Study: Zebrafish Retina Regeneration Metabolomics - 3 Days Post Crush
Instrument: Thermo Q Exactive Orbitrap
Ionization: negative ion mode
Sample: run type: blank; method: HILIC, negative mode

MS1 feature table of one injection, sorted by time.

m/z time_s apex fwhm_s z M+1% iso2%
162.086 172 3.2e4 6 - - -
125.034 172 3.1e4 9 - - -
110.023 172 2.7e4 16 - - -
208.898 173 3.4e4 25 - - -
210.931 173 3.0e4 9 - - -
241.848 173 2.4e4 6 - - -
132.953 174 8.7e4 5 - - -
128.017 174 4.0e4 36 - - -
180.859 174 3.3e4 10 - - -
198.017 174 3.1e4 18 - - -
149.002 174 2.8e4 4 - - -
109.039 175 1.2e5 147 - - -
162.835 175 1.2e5 36 - - -
91.029 175 4.4e4 85 - - -
82.971 177 6.8e4 151 - - -
320.778 177 3.8e4 62 - - -
135.030 178 8.4e4 10 - - -
220.956 178 3.8e4 49 - - -
116.963 178 3.3e4 8 - - -
234.931 178 3.1e4 19 - - -
172.990 179 3.1e4 24 - - -
238.915 180 3.1e4 12 - - -
130.877 180 2.7e4 7 - - -
132.953 181 9.0e4 7 - - -
196.811 183 9.1e4 87 - - -
167.836 183 8.7e4 16 - - -
130.040 183 4.7e4 132 - - -
346.296 183 4.6e4 57 - - -
166.860 183 3.9e4 13 - - -
153.007 183 3.6e4 80 - - -
320.062 184 3.7e4 12 - - -
126.889 184 3.4e4 23 - - -
159.956 184 2.5e4 9 - - -
171.831 185 3.2e4 9 - - -
128.958 185 3.2e4 8 - - -
104.024 186 1.4e5 147 - - -
151.995 186 5.8e4 101 - - -
200.805 186 5.3e4 98 - - -
239.851 186 4.7e4 76 - - -
141.019 186 4.1e4 15 - - -
116.042 186 3.3e4 13 - - -
257.812 186 2.4e4 9 - - -
136.050 187 1.2e5 148 - - -
162.843 187 4.2e4 13 - - -
241.848 187 3.8e4 30 - - -
202.886 187 3.0e4 28 - - -
134.046 188 4.1e4 88 - - -
130.877 188 2.8e4 8 - - -
134.913 189 3.4e4 35 - - -
325.862 189 2.8e4 7 - - -
272.931 189 2.7e4 10 - - -
220.797 190 6.9e4 60 - - -
110.023 190 2.9e4 7 - - -
295.820 191 4.9e4 105 - - -
215.014 191 4.7e4 13 - - -
168.029 191 2.7e4 7 - - -
254.938 192 8.5e4 106 - - -
163.003 192 3.6e4 68 - - -
165.892 192 2.9e4 9 - - -
147.092 192 2.9e4 47 - - -
248.080 193 4.6e4 20 - - -
216.880 193 3.5e4 5 - - -
199.133 193 3.4e4 22 - - -
136.876 194 5.6e4 70 - - -
147.939 194 3.3e4 36 - - -
236.998 194 2.5e4 17 - - -
208.786 195 1.3e5 74 - - -
198.017 195 2.9e4 12 - - -
251.945 196 6.9e4 116 - - -
80.915 196 5.9e4 44 - - -
168.874 196 5.3e4 142 - - -
241.757 196 4.9e4 36 - - -
141.019 196 3.5e4 13 - - -
128.017 196 3.0e4 12 - - -
99.924 196 3.0e4 5 - - -
178.814 197 4.7e4 53 - - -
196.920 197 4.1e4 103 - - -
176.816 197 3.7e4 23 - - -
217.803 197 3.2e4 16 - - -
229.937 197 3.1e4 18 - - -
150.924 198 1.1e5 80 - - -
218.959 198 9.3e4 101 - - -
187.842 198 3.7e4 51 - - -
301.769 198 3.4e4 37 - - -
375.844 198 2.7e4 15 - - -
184.876 200 8.6e4 91 - - -
116.963 200 3.2e4 26 - - -
125.023 200 2.7e4 10 - - -
152.938 200 2.6e4 10 - - -
174.867 200 2.5e4 10 - - -
128.998 200 2.4e4 12 - - -
297.817 200 2.4e4 7 - - -
215.005 201 1.1e5 46 - - -
91.004 201 1.0e5 8 - - -
172.870 201 5.3e4 64 - - -
187.133 201 3.4e4 8 - - -
269.212 201 3.4e4 41 - - -
113.998 201 3.4e4 10 - - -
148.051 201 3.1e4 13 - - -
122.023 202 5.6e4 88 - - -
293.823 202 4.3e4 66 - - -
182.899 202 4.1e4 59 - - -
152.921 202 3.6e4 50 - - -
179.070 202 3.6e4 13 - - -
346.670 202 3.3e4 32 - - -
188.984 203 2.6e4 10 - - -
170.828 203 2.4e4 6 - - -
186.883 204 1.1e5 114 - - -
141.019 204 3.7e4 9 - - -
159.956 204 3.4e4 12 - - -
124.884 204 3.2e4 19 - - -
119.016 204 3.1e4 12 - - -
277.184 204 3.0e4 12 - - -
207.979 205 3.5e4 7 - - -
234.931 205 3.0e4 14 - - -
141.055 205 2.9e4 10 - - -
218.800 206 6.0e4 88 - - -
244.897 206 4.5e4 98 - - -
130.877 206 3.3e4 15 - - -
205.947 206 3.0e4 16 - - -
116.034 206 2.9e4 24 - - -
139.002 206 2.9e4 22 - - -
151.025 206 2.7e4 4 - - -
146.035 206 2.6e4 6 - - -
164.832 207 5.1e4 24 - - -
174.886 207 4.8e4 43 - - -
197.957 208 6.1e4 119 - - -
167.835 208 5.1e4 13 - - -
106.927 208 4.0e4 15 - - -
173.925 208 3.5e4 9 - - -
99.924 208 3.2e4 17 - - -
237.871 208 3.1e4 16 - - -
158.071 209 3.6e4 6 - - -
243.755 209 3.2e4 30 - - -
92.928 209 3.2e4 16 - - -
191.009 209 3.1e4 15 - - -
126.889 209 2.9e4 17 - - -
124.050 209 2.8e4 6 - - -
387.286 210 8.2e4 20 - - -
203.798 210 4.2e4 89 - - -
253.985 210 2.7e4 13 - - -
202.886 211 3.2e4 7 - - -
198.873 211 2.7e4 25 - - -
189.864 211 2.2e4 9 - - -
202.948 212 3.8e4 52 - - -
159.868 212 3.3e4 9 - - -
212.915 213 7.2e4 104 - - -
110.023 213 3.4e4 30 - - -
173.045 213 3.1e4 36 - - -
147.941 213 2.9e4 15 - - -
178.903 213 2.8e4 21 - - -
78.917 214 6.0e4 45 - - -
203.055 214 4.8e4 72 - - -
130.874 215 4.2e4 76 - - -
172.097 215 3.8e4 28 - - -
136.893 215 3.8e4 60 - - -
241.910 215 3.7e4 16 - - -
187.842 215 3.6e4 5 - - -
220.959 215 2.9e4 9 - - -
255.815 215 2.8e4 7 - - -
377.257 216 5.6e4 19 - - -
357.141 216 3.6e4 17 - - -
162.086 216 3.5e4 49 - - -
216.880 216 3.3e4 29 - - -
162.860 216 3.0e4 10 - - -
206.944 217 7.7e4 91 - - -
167.835 217 4.2e4 44 - - -
194.923 217 4.1e4 70 - - -
215.014 217 3.8e4 20 - - -
371.156 217 3.1e4 16 - - -
238.915 217 2.9e4 6 - - -
160.862 218 3.4e4 28 - - -
325.862 218 3.2e4 7 - - -
232.935 219 2.8e4 10 - - -
220.800 220 5.7e4 67 - - -
138.874 220 5.1e4 66 - - -
125.023 222 3.7e4 18 - - -
139.002 222 2.8e4 5 - - -
188.941 222 2.6e4 5 - - -
232.879 223 8.9e4 90 - - -
128.880 223 5.3e4 39 - - -
272.883 223 3.5e4 13 - - -
106.927 223 3.2e4 4 - - -
160.938 224 4.5e4 60 - - -
217.803 224 3.8e4 45 - - -
275.036 224 2.9e4 8 - - -
186.886 224 2.6e4 6 - - -
191.858 225 1.2e5 120 - - -
277.759 225 3.9e4 57 - - -
234.930 225 3.9e4 41 - - -
181.002 225 3.6e4 19 - - -
130.877 225 3.4e4 9 - - -
139.002 225 3.1e4 14 - - -
278.759 225 2.9e4 15 - - -
254.926 226 1.2e5 110 - - -
332.916 226 9.4e4 113 - - -
91.004 226 6.6e4 10 - - -
215.014 226 3.5e4 10 - - -
187.952 226 3.0e4 9 - - -
179.034 226 2.4e4 9 - - -
